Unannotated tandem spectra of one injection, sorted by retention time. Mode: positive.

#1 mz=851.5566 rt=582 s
strong (>30%): 146.981 599.499 723.489 782.563 783.571
medium (5-30%): 184.076 577.518 596.470 599.437 600.501 722.467 724.492 779.529 784.554

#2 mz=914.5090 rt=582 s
strong (>30%): 146.982 595.475 719.465 778.534 779.537
medium (5-30%): 573.495 596.468 599.500 720.453 723.497 778.441 780.535 782.559 783.573

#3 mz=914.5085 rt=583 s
strong (>30%): 146.981 595.473 719.456 778.531 779.538 782.574
medium (5-30%): 573.484 596.469 599.492 720.458 721.468 723.500 779.490 780.545

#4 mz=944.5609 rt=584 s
strong (>30%): 146.981 625.518 749.510 808.576 809.588
medium (5-30%): 626.516 749.442 750.520 804.522 804.563 805.524 808.483 810.508 810.606

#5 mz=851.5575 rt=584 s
strong (>30%): 146.982 599.498 723.489 782.568 783.565
medium (5-30%): 184.073 577.516 596.454 597.477 600.494 724.501 779.544 780.528 784.554

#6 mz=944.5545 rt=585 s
strong (>30%): 146.980 625.512 749.499 808.580 809.573
medium (5-30%): 184.067 421.212 603.531 626.497 750.517 751.480 778.516 805.557 810.582

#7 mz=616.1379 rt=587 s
strong (>30%): 616.137
medium (5-30%): 167.053 239.092 240.097 241.092 300.062 301.057 356.069 357.068 358.069
weak (<5%): 287.004 302.058 355.065 420.990

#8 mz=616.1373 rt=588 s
strong (>30%): 616.138
medium (5-30%): 239.095 241.090 301.058 356.069 357.065 358.067
weak (<5%): 167.054 240.092 285.007 286.008 287.005 355.070 359.065

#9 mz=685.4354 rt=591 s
strong (>30%): 685.436

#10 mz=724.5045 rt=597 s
strong (>30%): 588.531 685.434
medium (5-30%): 542.485 589.532 686.436 687.433
weak (<5%): 146.979 590.529 666.493

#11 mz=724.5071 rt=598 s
strong (>30%): 588.530 685.437 686.438
medium (5-30%): 542.489 589.532 666.487
weak (<5%): 146.985 543.488 590.538 607.369 667.484 685.230 685.264 687.443

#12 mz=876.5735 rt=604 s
strong (>30%): 146.982 625.517 749.512 808.587 809.586
medium (5-30%): 603.533 626.519 746.479 750.517 751.505 804.563 805.562 810.510 810.600

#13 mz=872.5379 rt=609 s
strong (>30%): 146.981 621.484 625.514 749.514 804.552 808.581
medium (5-30%): 184.072 226.951 599.509 600.509 622.485 745.475 750.514 805.554

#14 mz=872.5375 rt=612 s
strong (>30%): 146.980 621.482 625.517 749.506 804.546 808.581
medium (5-30%): 184.072 226.954 599.510 603.525 622.492 745.480 746.458 805.558

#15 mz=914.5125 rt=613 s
strong (>30%): 146.981 595.465 719.464 778.532 779.536
medium (5-30%): 573.479 596.464 599.502 720.467 723.479 778.407 780.541 782.570 783.583

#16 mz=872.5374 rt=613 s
strong (>30%): 146.981 621.476 625.516 745.478 749.506 804.553 805.558 808.588
medium (5-30%): 599.504 603.541 622.496 625.435 746.473 809.599

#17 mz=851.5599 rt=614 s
strong (>30%): 146.982 782.561 783.570
medium (5-30%): 577.516 578.523 596.460 599.499 600.513 723.497 724.495 779.527 780.528 784.561 848.654

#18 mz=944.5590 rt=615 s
strong (>30%): 146.980 625.520 749.493 808.581 809.589
medium (5-30%): 421.231 603.532 621.470 626.519 750.503 778.523 804.565 805.549 810.579

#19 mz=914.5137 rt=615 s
strong (>30%): 146.981 595.464 719.456 778.534 779.542 782.562
medium (5-30%): 573.479 596.478 599.497 720.459 723.484 778.445 780.514 780.559

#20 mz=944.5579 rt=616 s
strong (>30%): 146.981 625.515 749.513 808.584 809.596
medium (5-30%): 421.236 603.524 626.535 627.529 750.530 804.570 805.569 808.445 810.601

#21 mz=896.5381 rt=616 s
strong (>30%): 146.982 645.487 646.499 769.487 828.552
medium (5-30%): 623.497 646.456 769.411 770.474 778.535 804.579 829.552 830.564 893.733

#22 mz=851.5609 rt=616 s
strong (>30%): 146.981 599.500 723.495 782.561
medium (5-30%): 184.075 577.523 596.488 600.505 671.507 724.500 779.536 780.551 782.447 783.569

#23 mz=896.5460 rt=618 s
strong (>30%): 146.980 645.487 769.479 828.551 829.558
medium (5-30%): 184.068 623.497 624.518 646.497 770.478 782.561 809.601 830.548 893.714

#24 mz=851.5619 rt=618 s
strong (>30%): 146.981 599.502 723.496 782.568 783.567
medium (5-30%): 577.511 600.509 671.494 721.484 724.506 779.541 780.547 784.589 795.496

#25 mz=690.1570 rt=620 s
strong (>30%): 690.157
medium (5-30%): 167.055 225.042 239.093 241.094 359.028 360.026 361.025 362.021 431.082
weak (<5%): 169.051 226.044 356.071 357.069

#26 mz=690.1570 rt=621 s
strong (>30%): 690.157
medium (5-30%): 167.053 239.095 240.089 359.031 360.023 361.020 362.027 432.081
weak (<5%): 169.055 225.041 301.056 357.065 421.236

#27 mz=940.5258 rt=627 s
strong (>30%): 146.981 621.484 745.490 804.550 805.566 808.584 809.589
medium (5-30%): 326.044 603.533 622.461 622.503 625.506 749.513 808.467

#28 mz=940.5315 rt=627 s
strong (>30%): 146.982 621.475 625.513 749.508 804.535 808.558 808.588
medium (5-30%): 184.076 603.534 622.505 745.484 746.475 805.558 809.597

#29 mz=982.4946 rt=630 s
strong (>30%): 146.981 719.459 778.530 779.535 782.570
medium (5-30%): 421.225 595.467 720.425 720.454 723.495 779.428 780.533 783.549 804.553

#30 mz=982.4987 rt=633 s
strong (>30%): 146.980 595.462 778.534 779.533
medium (5-30%): 421.235 587.540 719.425 719.464 720.460 723.487 780.556 782.489 782.542 783.578

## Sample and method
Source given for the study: animalia
Mass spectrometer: maXis
Preparation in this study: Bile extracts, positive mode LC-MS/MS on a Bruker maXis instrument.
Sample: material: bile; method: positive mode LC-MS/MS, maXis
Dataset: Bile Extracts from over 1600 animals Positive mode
